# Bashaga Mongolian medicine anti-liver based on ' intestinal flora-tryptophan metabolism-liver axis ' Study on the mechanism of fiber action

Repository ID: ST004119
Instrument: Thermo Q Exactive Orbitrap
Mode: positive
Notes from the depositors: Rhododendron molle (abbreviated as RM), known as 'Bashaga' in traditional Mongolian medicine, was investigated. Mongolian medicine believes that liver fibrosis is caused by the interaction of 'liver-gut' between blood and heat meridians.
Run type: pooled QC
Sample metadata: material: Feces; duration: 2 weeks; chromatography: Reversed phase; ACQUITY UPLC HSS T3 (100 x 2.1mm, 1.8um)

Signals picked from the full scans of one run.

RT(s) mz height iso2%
198 329.2116 3.1e5 -
198 263.1282 2.8e5 -
198 102.0920 2.3e5 -
200 164.5229 2.3e6 -
200 287.0117 2.0e6 -
200 286.2381 1.1e6 -
200 324.0897 9.1e5 -
200 175.1121 8.6e5 -
200 328.0382 7.6e5 -
200 169.0764 7.3e5 -
200 291.9907 7.2e5 -
200 208.0972 6.7e5 -
200 611.3440 6.5e5 -
200 283.1545 5.0e5 -
200 117.0704 5.0e5 -
200 132.0447 4.8e5 -
200 367.2485 3.9e5 -
200 365.2534 3.8e5 -
200 155.0705 3.7e5 -
200 429.2469 3.6e5 -
200 459.3440 3.6e5 -
200 266.1755 3.5e5 -
200 167.9989 3.0e5 -
200 354.2025 2.9e5 -
200 221.0813 2.8e5 -
200 167.9823 2.8e5 -
200 115.0547 2.7e5 -
200 241.1074 2.5e5 -
202 225.1125 2.3e6 -
202 179.1070 2.2e6 -
202 207.1020 9.8e5 -
202 165.0914 9.6e5 -
202 227.1645 6.6e5 -
202 189.0913 6.0e5 -
204 221.1539 1.8e6 -
204 119.0860 1.6e6 -
204 270.0426 1.4e6 -
204 110.5223 1.4e6 -
204 209.1539 1.0e6 -
204 177.1641 1.0e6 -
204 379.3064 1.0e6 -
204 255.1595 8.4e5 -
204 470.2657 8.3e5 -
204 137.0964 7.5e5 -
204 151.1121 7.4e5 -
204 161.0965 7.4e5 -
204 223.1333 6.5e5 -
204 265.1439 6.3e5 -
204 673.2871 5.9e5 -
204 330.2643 5.9e5 -
204 163.1484 5.5e5 -
204 293.1862 5.0e5 -
204 191.0707 3.5e5 -
204 433.3277 3.0e5 -
204 183.9891 2.9e5 -
204 280.1911 2.8e5 -
204 419.1712 2.7e5 -
206 233.1288 2.1e6 -
206 651.3028 1.8e6 -
206 331.1182 1.4e6 -
206 205.1592 1.3e6 -
206 241.1801 1.2e6 -
206 415.3180 1.1e6 -
206 303.1708 1.1e6 -
206 231.1383 1.0e6 -
206 346.2593 1.0e6 -
206 187.1485 8.0e5 -
206 446.2949 7.9e5 -
206 341.1025 7.5e5 -
206 158.1907 6.9e5 -
206 532.2695 6.7e5 -
206 191.1434 4.4e5 -
206 185.1329 4.1e5 -
206 374.2440 3.5e5 -
206 193.1591 3.3e5 -
209 219.0656 8.5e5 -
209 175.0758 5.8e5 -
209 617.3315 4.6e5 -
209 100.5106 4.0e5 -
211 150.0917 1.2e6 -
211 253.1438 9.9e5 -
211 365.1960 8.7e5 -
211 435.2863 6.6e5 -
211 496.3045 6.5e5 -
211 344.2800 5.5e5 -
211 347.1858 4.4e5 -
211 214.2169 3.6e5 -
211 428.3014 3.1e5 -
211 403.1781 3.1e5 -
211 379.1749 2.8e5 -
211 185.1176 2.5e5 -
213 445.2340 2.0e6 -
213 385.0375 1.9e6 -
213 295.2272 1.7e6 -
213 426.0642 1.7e6 -
213 226.1078 1.5e6 -
213 383.2049 1.4e6 -
213 313.2377 1.3e6 -
213 439.3177 1.3e6 -
213 229.1439 1.3e6 -
